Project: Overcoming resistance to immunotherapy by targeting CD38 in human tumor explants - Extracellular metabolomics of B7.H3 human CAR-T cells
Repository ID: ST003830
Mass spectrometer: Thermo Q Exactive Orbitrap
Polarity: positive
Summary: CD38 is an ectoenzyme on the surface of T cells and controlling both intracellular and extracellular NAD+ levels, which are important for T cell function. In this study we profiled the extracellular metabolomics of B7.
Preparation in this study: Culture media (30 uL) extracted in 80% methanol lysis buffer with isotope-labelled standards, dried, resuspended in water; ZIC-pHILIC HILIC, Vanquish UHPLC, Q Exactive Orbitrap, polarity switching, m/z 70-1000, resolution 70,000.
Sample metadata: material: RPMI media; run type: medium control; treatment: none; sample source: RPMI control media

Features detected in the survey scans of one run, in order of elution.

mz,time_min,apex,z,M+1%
371.201,14.02,4.8e5,-,-
87.079,14.02,4.2e5,-,-
145.109,14.04,2.7e6,-,-
238.115,14.04,1.1e6,-,-
372.216,14.04,7.4e5,-,-
173.104,14.04,4.6e5,-,-
157.109,14.06,3.1e6,-,-
292.198,14.06,8.7e5,-,-
359.239,14.06,7.7e5,-,-
129.114,14.06,6.3e5,-,-
719.437,14.08,1.7e6,-,-
698.456,14.08,1.1e6,-,-
73.063,14.08,6.8e5,-,-
387.210,14.08,5.6e5,-,-
175.145,14.09,1.5e6,-,-
893.545,14.09,5.7e5,-,-
175.372,14.09,4.5e5,-,-
235.098,14.09,3.6e5,-,-
112.087,14.11,2.9e6,-,-
114.103,14.11,1.8e6,-,-
175.135,14.11,1.6e6,-,-
128.101,14.11,4.5e5,-,-
175.059,14.13,2.2e6,-,-
115.087,14.13,1.1e6,-,-
146.093,14.13,8.2e5,-,-
175.130,14.15,2.2e6,-,-
545.327,14.17,1.8e6,-,-
387.187,14.17,4.5e5,-,-
184.124,14.19,8.2e5,-,-
114.055,14.19,6.4e5,-,-
175.135,14.25,1.3e6,-,-
567.307,14.25,4.5e5,-,-
393.195,14.27,7.3e5,-,-
89.071,14.29,1.9e6,-,-
219.083,14.29,1.7e6,-,-
175.059,14.31,1.1e6,-,-
212.151,14.31,7.4e5,-,-
415.177,14.33,3.9e5,-,-
202.119,14.36,8.3e5,-,-
253.097,14.38,4.8e5,-,-
146.081,14.40,3.2e6,-,-
112.087,14.40,2.7e6,-,-
158.154,14.40,6.9e5,-,-
166.098,14.40,4.6e5,-,-
132.077,14.40,4.1e5,-,-
202.217,14.42,1.3e6,-,-
177.087,14.42,1.1e6,-,-
190.132,14.42,3.9e5,-,-
111.055,14.42,3.9e5,-,-
202.181,14.44,6.0e5,-,-
392.288,14.48,3.9e5,-,-
89.071,14.50,3.2e6,1,4
229.130,14.50,4.1e5,-,-
123.055,14.50,3.7e5,-,-
144.113,14.54,6.0e5,-,-
147.077,14.56,1.6e6,1,8
156.077,14.60,2.6e6,-,-
130.159,14.60,2.5e6,1,9
144.982,14.60,5.6e5,-,-
129.066,14.64,9.6e5,-,-
250.140,14.72,1.0e6,1,10
235.093,14.72,9.1e5,-,-
175.113,14.72,8.7e5,-,-
124.087,14.72,8.4e5,-,-
156.077,14.85,3.6e6,-,-
147.077,14.85,2.2e6,-,-
147.113,14.89,3.1e6,-,-
337.172,14.93,1.9e6,1,12
175.113,14.99,7.5e5,-,-
221.113,15.05,5.1e5,-,-
228.196,15.07,8.6e5,-,-
280.150,15.07,8.3e5,-,-
203.103,15.07,4.6e5,-,-
175.113,15.09,5.1e5,-,-
116.071,15.15,1.6e6,-,-
180.087,15.15,3.6e5,-,-
175.127,15.32,3.7e5,-,-
257.933,15.42,9.0e5,-,-
262.888,15.42,3.6e5,-,-
172.134,15.60,2.8e6,-,-
152.048,15.60,7.5e5,-,-
125.071,15.60,7.3e5,-,-
155.107,15.60,3.9e5,-,-
141.051,15.60,3.5e5,-,-
114.092,15.62,2.3e6,-,-
272.113,15.78,4.7e5,-,-
109.101,15.78,4.7e5,-,-
171.113,15.80,3.6e6,-,-
104.071,15.80,3.0e6,1,4
130.159,15.80,2.8e6,-,-
88.076,15.80,1.5e6,-,-
74.097,15.80,9.4e5,1,6
153.114,15.80,8.0e5,-,-
120.066,15.80,6.6e5,-,-
116.082,15.80,4.9e5,-,-
236.124,15.88,8.7e5,1,10
367.183,16.01,1.8e6,-,-
190.108,16.09,9.2e5,-,-
284.197,16.15,4.1e5,-,-
130.050,16.25,1.7e6,1,6
